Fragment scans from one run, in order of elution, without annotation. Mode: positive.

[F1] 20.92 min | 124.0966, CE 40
strong (>30%): 83.060
medium (5-30%): 107.060

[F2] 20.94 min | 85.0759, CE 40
strong (>30%): 85.076 68.024

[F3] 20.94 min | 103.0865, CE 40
strong (>30%): 56.529

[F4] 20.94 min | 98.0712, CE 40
strong (>30%): 98.071 60.902

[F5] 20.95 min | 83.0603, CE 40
strong (>30%): 83.060 55.054

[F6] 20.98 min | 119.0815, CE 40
strong (>30%): 91.054
medium (5-30%): 76.997

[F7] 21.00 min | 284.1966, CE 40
strong (>30%): 57.070 93.076 181.084 88.075

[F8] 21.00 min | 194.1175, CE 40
strong (>30%): 72.081 123.011
medium (5-30%): 147.080 71.073 194.117 176.971
weak (<5%): 166.087 59.049 166.142 91.054 70.065 84.081 148.112 141.021 158.961 101.059 124.111 135.117 104.082 80.086

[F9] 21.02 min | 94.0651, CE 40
strong (>30%): 94.065
weak (<5%): 91.261 78.997

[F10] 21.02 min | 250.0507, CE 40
strong (>30%): 250.050 160.967
medium (5-30%): 162.099 232.076 124.009

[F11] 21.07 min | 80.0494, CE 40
strong (>30%): 80.049
weak (<5%): 53.860

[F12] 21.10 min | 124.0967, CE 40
strong (>30%): 83.060
medium (5-30%): 107.060 60.071

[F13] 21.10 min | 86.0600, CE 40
strong (>30%): 86.060
medium (5-30%): 69.033

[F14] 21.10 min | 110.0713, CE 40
strong (>30%): 110.071
medium (5-30%): 69.045

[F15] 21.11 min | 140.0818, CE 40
strong (>30%): 140.082 116.972 112.039

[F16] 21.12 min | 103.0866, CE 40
strong (>30%): 59.049 61.292 84.306 73.773

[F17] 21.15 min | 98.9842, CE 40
strong (>30%): 98.984
medium (5-30%): 71.049
weak (<5%): 71.893 51.977

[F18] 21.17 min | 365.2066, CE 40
strong (>30%): 193.133 365.205
medium (5-30%): 165.139 233.886 76.073

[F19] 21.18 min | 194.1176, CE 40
strong (>30%): 72.081 123.011
medium (5-30%): 147.080 71.073 194.117 176.971
weak (<5%): 91.054 59.049 166.086 166.143 70.065 148.112 141.022 135.043 84.081 135.116 158.960 149.060 124.112 129.070 107.086 56.049

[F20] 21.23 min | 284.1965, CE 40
strong (>30%): 75.633 63.221 84.196 230.889 61.622 104.357 130.379 68.322

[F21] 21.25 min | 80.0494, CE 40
strong (>30%): 80.049
weak (<5%): 75.041 64.201

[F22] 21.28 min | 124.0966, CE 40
strong (>30%): 83.060
medium (5-30%): 107.060 60.071

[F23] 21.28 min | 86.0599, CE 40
strong (>30%): 86.060
weak (<5%): 69.033

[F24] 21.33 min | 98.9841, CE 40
strong (>30%): 98.984
weak (<5%): 79.054 71.049 57.019

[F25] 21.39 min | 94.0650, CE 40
strong (>30%): 94.065
weak (<5%): 90.991 87.386 78.338 82.618 63.829

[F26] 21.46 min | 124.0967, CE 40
strong (>30%): 83.060
medium (5-30%): 107.060 60.070

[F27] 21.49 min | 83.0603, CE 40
strong (>30%): 83.060
medium (5-30%): 55.054

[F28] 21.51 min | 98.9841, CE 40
strong (>30%): 98.984
weak (<5%): 55.018 81.070 57.034 82.029

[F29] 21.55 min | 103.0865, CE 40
strong (>30%): 80.017

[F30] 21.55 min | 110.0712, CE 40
strong (>30%): 110.071
medium (5-30%): 67.054

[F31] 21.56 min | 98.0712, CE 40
strong (>30%): 98.071
medium (5-30%): 68.895

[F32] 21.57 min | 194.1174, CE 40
strong (>30%): 72.081 123.011
medium (5-30%): 147.080 71.073 194.117
weak (<5%): 176.971 166.142 59.049 91.054 135.044 166.086 148.112 56.050 84.081 141.021 70.065 124.112 129.070 149.059 98.097 158.960 107.085

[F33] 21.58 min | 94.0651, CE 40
strong (>30%): 94.065
weak (<5%): 50.383 61.096 56.816

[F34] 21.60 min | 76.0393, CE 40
strong (>30%): 59.037 64.573

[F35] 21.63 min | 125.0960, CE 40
strong (>30%): 84.044

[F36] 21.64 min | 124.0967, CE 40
strong (>30%): 83.060
medium (5-30%): 107.060 60.071

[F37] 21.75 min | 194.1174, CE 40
strong (>30%): 72.081 123.011
medium (5-30%): 147.080 71.073 194.118
weak (<5%): 91.054 59.049 176.971 166.142 70.065 124.112 56.050 166.087 148.112 84.081 158.960 141.021 138.090

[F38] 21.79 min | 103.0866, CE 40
strong (>30%): 75.806 77.831 60.835 58.624

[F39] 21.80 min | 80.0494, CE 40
strong (>30%): 80.049
weak (<5%): 67.407 54.136

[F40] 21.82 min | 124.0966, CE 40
strong (>30%): 83.060
medium (5-30%): 107.060

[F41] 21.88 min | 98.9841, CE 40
strong (>30%): 98.984
medium (5-30%): 71.049 82.029

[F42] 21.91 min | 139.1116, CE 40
strong (>30%): 139.112 121.040 111.092 97.065
medium (5-30%): 69.033 93.070 70.065 79.054 81.070 83.049

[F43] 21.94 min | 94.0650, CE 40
strong (>30%): 94.065
weak (<5%): 68.572 56.870 58.922

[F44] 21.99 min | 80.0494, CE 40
strong (>30%): 80.049
weak (<5%): 53.280

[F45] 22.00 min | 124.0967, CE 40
strong (>30%): 83.060
medium (5-30%): 107.060 60.071

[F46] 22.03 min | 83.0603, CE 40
strong (>30%): 83.060
medium (5-30%): 55.054

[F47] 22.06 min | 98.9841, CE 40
strong (>30%): 98.984
medium (5-30%): 82.029
weak (<5%): 55.018 71.049 96.898

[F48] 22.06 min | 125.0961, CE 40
strong (>30%): 84.044

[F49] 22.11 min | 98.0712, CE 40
strong (>30%): 98.071 81.045

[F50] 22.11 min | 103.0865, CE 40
strong (>30%): 59.060 77.404 63.214

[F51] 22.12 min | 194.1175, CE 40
strong (>30%): 72.081 123.011 147.080
medium (5-30%): 71.073 194.117
weak (<5%): 59.049 91.054 166.086 70.065 148.112 166.142 84.081 56.050 176.971 141.022 115.964 158.960 135.044 176.107 135.116 129.070 153.804

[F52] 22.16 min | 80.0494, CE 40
strong (>30%): 80.049
weak (<5%): 53.039

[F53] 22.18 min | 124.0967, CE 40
strong (>30%): 83.060
medium (5-30%): 107.060 60.072

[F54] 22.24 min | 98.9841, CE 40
strong (>30%): 98.984
medium (5-30%): 82.029 71.049

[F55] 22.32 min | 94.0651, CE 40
strong (>30%): 94.065
weak (<5%): 57.750

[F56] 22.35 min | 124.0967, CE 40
strong (>30%): 83.060
medium (5-30%): 107.060 60.072

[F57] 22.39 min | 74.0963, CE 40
strong (>30%): 74.096
medium (5-30%): 56.050

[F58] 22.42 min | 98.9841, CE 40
strong (>30%): 98.984
weak (<5%): 82.028 71.049 55.018 81.070

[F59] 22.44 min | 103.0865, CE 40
strong (>30%): 56.491 61.100 57.919 63.912

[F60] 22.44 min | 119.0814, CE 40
strong (>30%): 91.054
medium (5-30%): 52.848 59.189

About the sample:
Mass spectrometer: Thermo Q Exactive HF-X Orbitrap
Study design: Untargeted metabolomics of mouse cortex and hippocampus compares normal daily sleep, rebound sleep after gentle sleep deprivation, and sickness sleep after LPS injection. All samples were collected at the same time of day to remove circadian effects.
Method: data-dependent MS/MS, positive mode
Run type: pooled QC
Sample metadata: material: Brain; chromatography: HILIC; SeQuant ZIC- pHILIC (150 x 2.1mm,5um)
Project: Balancing brain metabolic states during sickness and recovery sleep
Repository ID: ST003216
